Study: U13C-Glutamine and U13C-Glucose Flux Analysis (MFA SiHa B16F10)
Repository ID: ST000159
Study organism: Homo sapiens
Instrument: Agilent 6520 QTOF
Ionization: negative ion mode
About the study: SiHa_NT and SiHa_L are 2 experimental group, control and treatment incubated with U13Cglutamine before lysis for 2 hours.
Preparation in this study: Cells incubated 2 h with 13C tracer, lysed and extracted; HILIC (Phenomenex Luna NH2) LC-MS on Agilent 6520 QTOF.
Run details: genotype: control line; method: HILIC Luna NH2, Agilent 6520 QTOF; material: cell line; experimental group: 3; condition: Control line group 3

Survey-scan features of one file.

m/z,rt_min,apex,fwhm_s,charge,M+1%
700.526,8.61,1.3e4,66,-,-
750.542,8.71,4.5e3,77,1,54
701.530,8.75,6.1e3,72,-,-
776.552,8.81,4.2e3,87,1,53
794.550,8.83,4.2e3,87,1,64
443.130,8.85,5.3e3,96,-,-
726.542,8.86,7.6e3,81,1,49
249.036,8.91,8.9e3,84,-,-
74.024,8.93,9.8e3,68,-,-
441.131,8.98,1.1e4,91,1,35
118.049,9.00,7.1e4,71,-,-
325.029,9.00,5.9e3,82,1,23
247.039,9.06,2.1e4,89,-,-
345.088,9.15,5.6e3,74,-,-
367.242,9.18,5.4e3,88,-,-
221.051,9.28,1.2e4,54,-,-
131.081,9.30,3.5e3,37,-,-
788.543,9.31,3.3e4,69,1,50
223.048,9.31,4.3e3,60,-,-
790.586,9.33,1.3e4,57,-,-
189.032,9.35,1.3e4,43,-,-
127.050,9.36,5.8e3,41,-,-
792.593,9.38,5.4e3,54,-,-
791.594,9.40,6.1e3,52,-,-
155.044,9.40,4.7e3,37,-,-
274.049,9.40,4.6e3,88,1,25
145.060,9.43,6.9e4,43,1,7
174.086,9.43,5.8e3,39,-,-
816.609,9.46,4.2e3,52,-,-
780.567,9.48,4.2e3,66,-,-
956.975,9.51,6.5e3,38,-,-
221.108,9.53,4.6e3,36,-,-
330.917,9.55,6.8e3,32,1,32
258.920,9.56,1.4e4,32,-,-
208.933,9.58,5.2e3,40,-,-
312.907,9.61,5.1e3,26,1,30
261.055,9.65,6.3e3,78,1,18
957.969,9.68,1.1e4,44,-,-
955.972,9.70,3.2e4,39,-,-
802.560,9.73,4.0e4,34,1,48
